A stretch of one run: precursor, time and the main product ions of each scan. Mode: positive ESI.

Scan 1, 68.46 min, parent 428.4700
# peak_mz  Abundance
115.076  5
200.184  7
242.244  15
256.279  5
267.260  6
311.827  10
324.660  8
327.378  8
328.348  5
343.133  12
349.194  6
359.262  25
360.442  5
372.428  5
384.698  100
396.753  8
426.050  6

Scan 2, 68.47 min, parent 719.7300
# peak_mz  Abundance
184.154  3
525.844  3
578.751  14
649.877  2
659.892  5
661.873  15
662.874  100
663.861  62
672.997  3
673.938  2
675.010  2
684.005  6
686.030  3
687.964  3
692.029  2
700.988  32
701.945  61
702.948  13

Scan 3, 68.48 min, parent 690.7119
# peak_mz  Abundance
271.326  5
550.809  4
631.963  5
633.869  6
634.856  6
635.887  10
644.982  7
646.964  5
648.983  4
649.914  7
655.019  5
655.985  7
661.105  4
663.033  4
663.924  8
673.038  37
673.935  100
674.991  26

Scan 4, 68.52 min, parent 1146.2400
# peak_mz  Abundance
529.673  5
552.818  70
558.672  5
559.740  10
561.705  21
566.791  14
568.839  9
579.853  8
581.069  10
583.724  5
585.747  18
594.148  12
594.868  100
608.995  13
1074.206  8
1088.412  6
1114.283  66
1128.345  21

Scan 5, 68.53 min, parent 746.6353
# peak_mz  Abundance
95.086  3
97.101  3
109.101  3
123.117  3
184.073  100
605.548  2

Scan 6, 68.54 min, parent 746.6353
# peak_mz  Abundance
184.130  21
550.818  7
552.824  92
605.161  5
605.805  49
647.042  4
687.039  6
688.044  4
688.879  4
689.902  6
690.802  11
700.927  4
703.930  3
711.047  4
719.101  4
728.011  28
729.000  100
729.844  8

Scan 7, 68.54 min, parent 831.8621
# peak_mz  Abundance
184.131  26
355.222  6
547.807  4
575.661  6
579.000  4
579.669  5
690.756  21
744.072  4
755.986  4
771.826  15
774.009  12
776.027  11
796.046  10
799.967  9
803.995  5
813.981  100
814.950  16
817.203  5

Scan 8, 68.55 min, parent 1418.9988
# peak_mz  Abundance
807.047  29
825.696  28
843.526  80
844.740  81
853.786  33
857.918  28
859.027  32
866.729  41
871.738  55
968.416  37
1255.695  31
1316.696  35
1358.626  52
1359.621  41
1373.612  29
1400.627  73
1401.581  100
1410.697  36

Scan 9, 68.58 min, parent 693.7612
# peak_mz  Abundance
231.250  21
273.334  28
383.468  6
424.742  9
552.793  6
592.888  10
623.914  5
633.931  7
634.886  5
635.963  7
637.826  5
646.982  5
657.986  6
658.980  10
660.035  4
674.958  37
675.948  100
676.942  26

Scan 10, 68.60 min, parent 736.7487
# peak_mz  Abundance
480.871  5
597.842  6
606.946  19
611.650  5
613.842  5
625.788  5
674.838  20
679.852  21
680.949  7
681.778  100
682.714  6
691.908  5
695.961  5
701.890  17
702.984  16
719.097  14
719.934  88
720.888  27

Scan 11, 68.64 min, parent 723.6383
# peak_mz  Abundance
578.888  14
592.984  5
595.640  6
596.694  6
597.693  6
599.639  6
606.990  10
625.751  10
663.014  14
663.971  12
666.020  18
667.030  9
667.904  14
687.141  5
687.955  7
704.949  64
705.943  100
707.056  18

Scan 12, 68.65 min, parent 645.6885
# peak_mz  Abundance
375.433  4
491.717  3
505.724  3
519.725  6
533.677  3
547.842  4
561.760  6
571.802  3
575.844  3
585.755  4
587.745  13
589.774  6
603.811  7
609.883  7
613.815  4
626.901  6
627.831  100
628.869  6

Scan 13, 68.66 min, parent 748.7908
# peak_mz  Abundance
184.154  8
267.321  4
492.830  3
510.780  3
553.817  4
554.822  10
607.745  9
685.937  3
688.789  6
691.002  29
692.826  6
703.065  3
704.096  3
705.743  6
713.004  8
729.965  10
730.975  100
731.906  30

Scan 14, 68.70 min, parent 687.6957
# peak_mz  Abundance
319.366  28
424.709  3
561.808  2
590.926  3
628.910  5
629.892  5
630.885  6
631.880  4
632.834  3
642.957  2
646.965  2
651.919  2
653.036  3
656.900  2
658.931  12
670.003  24
670.952  100
671.860  4

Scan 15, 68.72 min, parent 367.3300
# peak_mz  Abundance
131.113  14
133.151  50
145.115  89
147.169  73
157.183  10
159.207  100
161.201  38
185.151  13
187.207  42
199.169  33
213.265  44
247.304  34
269.262  32
283.321  27
311.364  53

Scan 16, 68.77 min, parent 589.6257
# peak_mz  Abundance
151.131  4
445.651  3
449.681  6
477.708  6
487.719  3
491.753  3
505.772  7
515.662  2
519.808  3
529.533  3
531.579  4
533.745  7
543.816  3
553.773  5
561.884  3
570.876  5
571.788  100
572.896  16

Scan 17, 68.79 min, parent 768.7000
# peak_mz  Abundance
109.101  18
164.008  21
184.073  92
400.389  18
413.857  16
469.417  31
477.872  18
495.430  22
496.442  30
497.446  43
502.460  29
521.457  26
522.458  100
523.462  97
550.491  25
551.497  39
627.536  25
694.848  16

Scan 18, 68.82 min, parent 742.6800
# peak_mz  Abundance
440.541  7
441.509  8
467.574  14
469.562  49
495.606  25
496.594  88
497.595  100
523.680  14
524.620  43
525.647  68
552.697  11
553.673  17
601.636  7
683.912  9
684.928  6
685.894  4
723.960  35
724.965  48

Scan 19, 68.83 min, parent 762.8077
# peak_mz  Abundance
184.073  100
185.077  17
186.078  7
662.680  3
744.801  3
762.814  27

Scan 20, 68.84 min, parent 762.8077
# peak_mz  Abundance
184.171  21
478.677  5
577.748  27
591.864  13
592.894  26
621.866  5
661.989  6
662.990  19
702.991  8
704.945  14
705.922  5
706.875  11
717.015  5
727.014  7
728.000  6
744.184  19
745.051  100
745.979  25

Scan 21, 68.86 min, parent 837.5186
# peak_mz  Abundance
340.226  23
444.804  9
445.696  100
461.883  4
464.509  5
552.581  3
582.021  2
750.114  3
751.052  4
777.898  10
778.899  28
779.966  4
780.926  55
781.919  38
801.183  3
819.079  18
820.063  37
820.761  31

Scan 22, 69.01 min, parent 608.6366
# peak_mz  Abundance
547.838  16
589.939  16
590.888  100
591.849  79

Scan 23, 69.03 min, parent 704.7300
# peak_mz  Abundance
184.176  7
562.855  4
576.932  3
604.862  3
644.913  3
646.006  5
646.985  6
648.160  4
648.958  12
659.001  3
663.087  3
668.979  13
670.009  5
673.081  5
677.070  3
686.032  13
686.961  100
687.915  62

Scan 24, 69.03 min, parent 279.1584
# peak_mz  Abundance
149.058  16
205.087  100
261.319  5

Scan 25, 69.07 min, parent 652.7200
# peak_mz  Abundance
267.268  7
268.271  8
282.314  3
295.299  61
296.303  100
297.306  39
323.331  49
324.334  91
325.337  44
328.357  5
329.361  5
351.362  3
352.365  8
353.369  4
356.389  7
357.391  5
358.393  2
634.677  6

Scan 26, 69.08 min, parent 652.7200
# peak_mz  Abundance
268.331  21
297.364  87
298.310  7
492.770  9
526.707  7
564.842  16
568.781  4
589.990  4
592.782  7
596.875  22
606.315  7
607.072  14
607.946  7
616.935  12
620.960  5
633.884  34
634.875  100
635.671  11

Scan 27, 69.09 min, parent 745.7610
# peak_mz  Abundance
462.784  2
604.797  28
618.894  2
633.813  2
671.819  3
685.887  6
687.001  3
687.951  7
689.902  87
690.851  4
700.061  4
701.960  3
703.905  4
709.964  10
714.050  4
727.129  9
728.022  100
728.934  4

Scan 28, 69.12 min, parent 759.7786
# peak_mz  Abundance
184.173  11
281.342  3
503.610  7
504.326  4
531.713  5
642.949  5
643.979  3
700.053  6
702.017  5
702.889  5
703.861  20
714.126  16
724.042  9
727.962  5
740.980  11
741.999  100
742.986  8
743.776  3

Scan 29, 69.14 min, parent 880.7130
# peak_mz  Abundance
197.098  13
237.236  6
455.330  8
535.697  7
559.706  7
571.625  7
581.704  9
585.774  11
611.718  7
637.642  11
713.669  10
739.820  9
823.570  12
824.887  26
846.080  14
862.159  18
863.202  43
863.967  100

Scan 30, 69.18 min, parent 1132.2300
# peak_mz  Abundance
296.331  4
552.607  100
566.623  26
580.638  98

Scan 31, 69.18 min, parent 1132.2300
# peak_mz  Abundance
552.852  98
553.979  3
566.878  23
580.883  100
581.619  6

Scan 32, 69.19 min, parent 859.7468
# peak_mz  Abundance
184.085  7
603.901  5
674.984  13
718.992  9
786.086  9
799.358  11
800.159  21
801.304  6
802.080  22
803.005  11
804.031  14
814.284  9
816.344  5
824.154  9
827.783  6
841.191  42
842.137  100
843.051  18

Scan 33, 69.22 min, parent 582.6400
# peak_mz  Abundance
325.651  9
352.689  3
353.680  5
563.991  100
564.960  8

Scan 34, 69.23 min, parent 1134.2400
# peak_mz  Abundance
296.330  5
297.334  4
552.607  51
553.611  99
554.614  45
567.632  2
580.639  49
581.642  100
582.645  55

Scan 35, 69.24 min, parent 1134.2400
# peak_mz  Abundance
552.874  49
553.853  91
554.850  41
580.904  46
581.893  100
582.847  52
583.597  3

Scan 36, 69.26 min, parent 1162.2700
# peak_mz  Abundance
580.638  51
581.641  100
582.644  51

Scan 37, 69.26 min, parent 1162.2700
# peak_mz  Abundance
580.918  54
581.846  100
582.799  52

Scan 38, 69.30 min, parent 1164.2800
# peak_mz  Abundance
580.639  16
581.641  64
582.644  100
583.648  62
584.651  17
1162.284  2

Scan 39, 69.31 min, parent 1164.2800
# peak_mz  Abundance
580.847  16
581.864  63
582.850  100
583.840  68
584.860  19

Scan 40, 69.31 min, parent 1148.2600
# peak_mz  Abundance
566.860  45
567.825  84
568.831  46
580.855  44
581.853  100
582.864  50

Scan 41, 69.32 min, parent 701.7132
# peak_mz  Abundance
477.718  6
505.775  5
519.759  6
533.746  5
561.840  5
575.874  6
582.890  12
583.908  22
584.955  7
603.827  5
617.933  7
631.869  6
643.883  8
645.878  7
665.954  9
682.993  10
683.959  100
685.044  5

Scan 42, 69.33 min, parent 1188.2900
# peak_mz  Abundance
352.293  4
536.651  3
540.632  3
579.227  4
580.638  98
581.644  9
582.639  4
606.652  4
607.658  13
608.669  100
610.475  3
711.652  3
856.790  3
1009.310  3
1158.567  4

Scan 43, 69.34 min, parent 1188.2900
# peak_mz  Abundance
580.911  79
581.877  11
582.872  5
606.932  5
607.910  12
608.901  100
609.706  5

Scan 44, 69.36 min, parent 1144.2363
# peak_mz  Abundance
541.883  21
552.873  41
555.770  11
564.907  89
566.990  21
578.770  46
580.863  100
582.622  32
583.976  13
592.915  18
618.844  12
667.992  11
938.197  13
1046.590  23
1070.402  23
1086.307  12
1108.310  11
1126.401  24

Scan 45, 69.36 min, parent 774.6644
# peak_mz  Abundance
580.877  100
581.863  3
589.860  2
730.072  2
739.188  2
756.122  8
757.019  18

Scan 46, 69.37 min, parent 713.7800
# peak_mz  Abundance
132.138  21
133.142  7
345.240  2
580.639  7
581.642  50
582.645  100

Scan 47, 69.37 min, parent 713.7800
# peak_mz  Abundance
580.880  18
581.876  100
582.843  79
583.831  2
695.980  4

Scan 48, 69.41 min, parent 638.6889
# peak_mz  Abundance
260.305  7
370.413  10
565.208  4
578.831  15
580.709  5
582.456  6
595.076  4
602.916  5
603.921  6
608.303  5
609.027  4
619.929  11
620.898  100
621.989  16

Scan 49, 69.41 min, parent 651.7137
# peak_mz  Abundance
95.086  4
97.101  3
123.117  3
267.268  9
268.271  5
295.299  100
296.303  88
300.324  5
301.331  4
323.331  89
324.334  88
328.355  4
329.360  4
351.363  6
352.366  7
356.389  4
357.392  6
633.672  67

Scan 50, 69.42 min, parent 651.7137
# peak_mz  Abundance
297.247  3
591.851  5
595.782  3
605.973  3
609.877  3
621.992  2
623.942  6
632.903  21
633.900  100
634.791  8

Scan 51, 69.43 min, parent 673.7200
# peak_mz  Abundance
151.140  5
463.689  3
519.632  4
547.794  4
560.849  5
561.774  3
589.830  3
599.839  3
613.891  4
615.838  4
617.862  6
627.853  2
631.916  3
637.840  4
641.943  3
655.020  10
655.885  100
656.854  5

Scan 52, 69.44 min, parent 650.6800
# peak_mz  Abundance
267.316  5
295.365  75
296.126  3
590.815  3
594.758  2
604.851  5
605.802  5
621.877  2
622.906  6
631.889  13
632.866  100
633.826  6

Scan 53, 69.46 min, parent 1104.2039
# peak_mz  Abundance
268.299  3
296.331  3
524.575  97
552.607  31
580.639  100

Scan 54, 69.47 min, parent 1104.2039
# peak_mz  Abundance
524.774  73
525.398  3
552.839  27
580.874  100
581.641  6

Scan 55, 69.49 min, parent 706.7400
# peak_mz  Abundance
184.173  5
243.259  6
394.660  3
622.943  12
632.964  4
633.938  3
646.953  3
649.013  3
653.904  13
660.943  6
671.021  7
671.957  100
672.889  6
673.932  3
674.966  3
687.967  16
688.965  51
689.950  41

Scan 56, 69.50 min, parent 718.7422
# peak_mz  Abundance
203.204  9
533.705  21
564.906  3
578.752  14
645.880  3
659.993  6
661.003  3
661.925  4
662.871  9
663.912  11
674.901  4
684.066  10
684.899  10
687.954  5
692.019  5
700.987  18
701.940  66
702.960  100

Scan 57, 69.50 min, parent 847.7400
# peak_mz  Abundance
95.085  21
184.073  100
217.761  12
225.100  11
252.076  12
259.138  12
296.325  12
311.807  12
319.887  12
334.213  11
338.123  14
573.482  16
576.506  22
595.465  18
628.800  11
638.858  11
727.752  13
829.056  11

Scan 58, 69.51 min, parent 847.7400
# peak_mz  Abundance
547.669  18
548.669  33
549.685  38
550.662  32
574.715  25
575.671  52
576.682  55
577.728  42
578.792  27
595.715  9
602.788  17
603.794  14
604.761  18
647.980  10
813.091  18
829.136  11
830.231  27
831.005  100

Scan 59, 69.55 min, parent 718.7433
# peak_mz  Abundance
184.218  3
524.788  2
574.908  3
577.714  20
644.972  2
660.867  3
661.860  17
662.859  21
683.918  9
685.929  2
687.044  6
691.073  2
700.023  9
700.967  41
701.955  100

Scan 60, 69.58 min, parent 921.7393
# peak_mz  Abundance
552.768  10
575.678  15
576.699  17
580.823  44
597.634  10
598.682  14
599.681  34
600.754  40
601.702  19
602.718  30
622.694  11
623.942  12
624.740  17
625.761  12
626.684  13
887.108  10
903.995  45
905.003  100

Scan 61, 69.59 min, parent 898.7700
# peak_mz  Abundance
95.085  4
109.101  3
125.000  2
184.073  100
599.505  4
600.507  13
601.510  11

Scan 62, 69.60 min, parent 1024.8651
# peak_mz  Abundance
279.338  5
464.492  71
543.684  6
561.692  100
562.613  2
589.735  4
606.813  2
617.681  2
686.803  35
712.818  2
714.765  17
784.949  15
1006.425  2
1007.172  14

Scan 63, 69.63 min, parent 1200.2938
# peak_mz  Abundance
569.597  3
580.844  53
594.799  4
595.880  6
596.783  8
597.590  5
610.618  4
612.648  7
613.677  28
615.820  4
620.847  100
638.734  6
639.689  19
641.778  12
915.851  7
1112.731  5
1140.434  6
1182.375  25

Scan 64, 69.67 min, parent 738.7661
# peak_mz  Abundance
438.743  5
580.910  14
606.871  28
607.880  100
632.005  10
647.894  7
653.992  5
655.028  5
655.923  7
674.001  13
680.943  17
682.757  6
686.089  9
695.690  5
703.964  11
719.966  5
720.979  58
721.925  17

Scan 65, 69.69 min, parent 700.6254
# peak_mz  Abundance
390.407  3
580.927  6
581.924  34
582.902  100
583.913  36
642.862  2
682.051  9
683.128  22
683.873  66

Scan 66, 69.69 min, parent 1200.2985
# peak_mz  Abundance
341.199  3
429.330  3
580.829  45
581.890  6
594.828  3
597.669  3
615.749  4
621.042  3
622.070  10
622.904  100
623.838  3
641.821  11
650.974  11
679.171  4
1128.511  4
1142.521  3
1170.413  6
1184.381  5

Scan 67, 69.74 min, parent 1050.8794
# peak_mz  Abundance
305.377  4
463.668  3
464.531  55
465.364  2
569.853  6
587.742  100
588.402  4
615.830  2
632.858  3
686.848  6
712.847  27
740.814  15
784.831  10
810.956  3
1032.288  3
1033.236  12

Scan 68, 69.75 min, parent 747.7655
# peak_mz  Abundance
184.174  7
551.778  3
605.848  4
606.833  14
688.066  4
689.930  4
691.998  3
701.142  3
703.173  3
705.057  3
706.011  5
711.973  9
713.125  3
715.666  3
719.972  6
729.066  9
729.989  100
731.040  14

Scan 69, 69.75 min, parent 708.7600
# peak_mz  Abundance
203.204  11
367.423  8
385.475  7
621.909  7
623.924  6
634.924  4
647.840  13
652.939  42
653.888  4
655.903  11
662.995  9
663.800  4
672.948  21
673.921  100
674.982  4
689.947  28
690.946  71
691.906  52

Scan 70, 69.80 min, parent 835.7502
# peak_mz  Abundance
457.287  5
485.316  7
499.333  7
513.348  6
527.364  8
541.381  6
555.398  7
569.411  8
583.428  5
597.447  3
625.473  3
639.490  4
653.502  4
667.522  9
723.583  100
779.647  77
816.890  5
817.885  4

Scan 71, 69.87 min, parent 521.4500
# peak_mz  Abundance
109.149  23
111.152  8
123.167  29
125.150  5
135.121  30
209.223  16
211.246  100
219.264  38
238.047  14
257.157  17
285.346  96
286.118  6
293.333  22
313.382  11
465.733  5
502.655  8
503.717  28

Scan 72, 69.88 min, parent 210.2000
# peak_mz  Abundance
138.154  100
153.199  22
193.205  2

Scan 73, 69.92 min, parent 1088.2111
# peak_mz  Abundance
473.826  14
477.685  10
498.876  11
508.764  15
526.759  13
527.906  25
627.918  12
748.978  15
776.164  10
976.269  9
1011.831  12
1012.464  16
1028.379  38
1030.528  18
1031.247  11
1058.311  14
1070.407  100
1071.514  25

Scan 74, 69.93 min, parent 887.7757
# peak_mz  Abundance
588.854  6
590.855  5
603.029  6
604.830  5
631.930  10
633.802  12
634.861  6
814.111  9
828.249  29
830.317  5
831.369  10
832.072  10
851.355  8
852.191  7
856.164  11
869.215  57
870.144  100
871.035  35

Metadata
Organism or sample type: Homo sapiens
MS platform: LTQ Orbitrap Velos
Run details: treatment: icMERS-CoV infection; method: lipidomics LC-MS/MS positive mode, HSS T3 column, LTQ Orbitrap Velos; time: 36 h; material: primary human airway epithelial cells
Study: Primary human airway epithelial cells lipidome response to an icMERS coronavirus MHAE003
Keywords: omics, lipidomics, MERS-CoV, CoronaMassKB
